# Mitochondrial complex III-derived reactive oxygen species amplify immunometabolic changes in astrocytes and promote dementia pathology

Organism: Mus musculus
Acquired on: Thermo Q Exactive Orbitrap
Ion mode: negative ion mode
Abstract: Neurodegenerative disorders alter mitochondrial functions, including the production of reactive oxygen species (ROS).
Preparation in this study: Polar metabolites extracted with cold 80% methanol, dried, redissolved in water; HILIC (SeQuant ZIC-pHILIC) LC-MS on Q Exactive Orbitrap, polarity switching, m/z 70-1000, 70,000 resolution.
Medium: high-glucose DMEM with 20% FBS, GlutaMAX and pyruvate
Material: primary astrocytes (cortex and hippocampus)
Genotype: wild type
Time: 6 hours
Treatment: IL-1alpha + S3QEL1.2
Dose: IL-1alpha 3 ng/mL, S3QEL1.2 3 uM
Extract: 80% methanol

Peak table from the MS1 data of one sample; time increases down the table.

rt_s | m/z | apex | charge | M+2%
655 | 396.114 | 1.0e5 | - | -
655 | 233.024 | 9.2e4 | - | -
655 | 378.151 | 8.7e4 | - | -
655 | 199.978 | 6.9e4 | - | -
655 | 130.039 | 6.8e4 | - | -
656 | 332.059 | 3.9e5 | 1 | 34
656 | 237.124 | 3.2e5 | - | -
656 | 231.098 | 2.3e5 | - | -
656 | 182.013 | 1.5e5 | - | -
656 | 556.164 | 1.5e5 | - | -
656 | 164.002 | 1.4e5 | - | -
656 | 366.026 | 1.4e5 | - | -
656 | 172.830 | 1.1e5 | - | -
656 | 389.921 | 1.1e5 | - | -
656 | 329.075 | 9.6e4 | - | -
656 | 381.098 | 9.5e4 | - | -
656 | 154.881 | 8.9e4 | - | -
656 | 201.077 | 5.8e4 | - | -
656 | 123.902 | 5.8e4 | - | -
656 | 134.897 | 5.2e4 | - | -
657 | 104.040 | 3.8e5 | - | -
657 | 245.052 | 3.5e5 | - | -
657 | 132.030 | 2.7e5 | - | -
657 | 163.991 | 2.6e5 | - | -
657 | 300.039 | 2.5e5 | - | -
657 | 176.981 | 2.2e5 | - | -
657 | 199.954 | 2.2e5 | - | -
657 | 150.023 | 2.2e5 | - | -
657 | 161.842 | 2.1e5 | - | -
657 | 137.986 | 1.8e5 | - | -
657 | 293.099 | 1.7e5 | - | -
657 | 184.985 | 1.6e5 | - | -
657 | 137.035 | 1.5e5 | - | -
657 | 104.042 | 1.4e5 | - | -
657 | 202.012 | 1.3e5 | - | -
657 | 389.144 | 1.3e5 | - | -
657 | 168.836 | 1.2e5 | - | -
657 | 153.030 | 1.2e5 | - | -
657 | 157.036 | 1.2e5 | - | -
657 | 139.015 | 1.2e5 | - | -
657 | 170.997 | 1.1e5 | - | -
657 | 278.000 | 1.1e5 | - | -
657 | 155.046 | 1.0e5 | - | -
657 | 387.924 | 1.0e5 | - | -
657 | 259.958 | 9.3e4 | - | -
657 | 286.069 | 8.3e4 | - | -
657 | 425.070 | 8.2e4 | - | -
657 | 361.090 | 8.1e4 | - | -
657 | 469.083 | 4.7e4 | - | -
658 | 170.833 | 2.2e5 | - | -
658 | 162.077 | 2.1e5 | - | -
658 | 360.087 | 1.7e5 | - | -
658 | 132.900 | 1.1e5 | - | -
658 | 158.082 | 9.3e4 | - | -
658 | 169.834 | 8.2e4 | - | -
658 | 309.109 | 8.1e4 | - | -
658 | 219.952 | 7.1e4 | - | -
658 | 334.007 | 6.3e4 | - | -
658 | 135.971 | 5.9e4 | - | -
658 | 322.035 | 5.5e4 | - | -
658 | 305.064 | 5.3e4 | - | -
659 | 346.055 | 2.2e5 | - | -
659 | 267.024 | 1.2e5 | - | -
659 | 192.033 | 1.1e5 | - | -
659 | 292.084 | 1.1e5 | - | -
659 | 141.030 | 1.0e5 | - | -
659 | 157.062 | 7.8e4 | - | -
659 | 196.061 | 7.5e4 | - | -
659 | 192.088 | 7.0e4 | - | -
659 | 299.037 | 6.9e4 | - | -
659 | 269.021 | 6.5e4 | - | -
659 | 232.047 | 5.7e4 | - | -
661 | 397.114 | 1.9e5 | - | -
661 | 154.869 | 1.7e5 | - | -
661 | 154.928 | 1.7e5 | - | -
661 | 203.092 | 9.8e4 | - | -
661 | 455.073 | 8.8e4 | - | -
661 | 195.089 | 4.7e4 | - | -
661 | 131.957 | 4.7e4 | - | -
661 | 167.836 | 4.5e4 | - | -
661 | 154.056 | 4.4e4 | - | -
661 | 172.098 | 4.2e4 | - | -
662 | 132.954 | 3.4e5 | - | -
662 | 303.083 | 3.4e5 | - | -
662 | 284.098 | 2.4e5 | - | -
662 | 203.056 | 1.1e5 | - | -
662 | 175.086 | 1.0e5 | - | -
662 | 204.033 | 9.5e4 | - | -
662 | 275.994 | 8.6e4 | - | -
662 | 277.991 | 7.4e4 | - | -
662 | 140.994 | 5.3e4 | - | -
662 | 268.049 | 5.0e4 | - | -
662 | 239.140 | 4.9e4 | - | -
663 | 239.115 | 1.2e5 | - | -
663 | 213.099 | 1.1e5 | - | -
663 | 519.015 | 7.4e4 | - | -
663 | 142.014 | 4.0e4 | - | -
664 | 178.978 | 8.9e4 | - | -
664 | 189.077 | 8.0e4 | - | -
664 | 517.018 | 7.3e4 | - | -
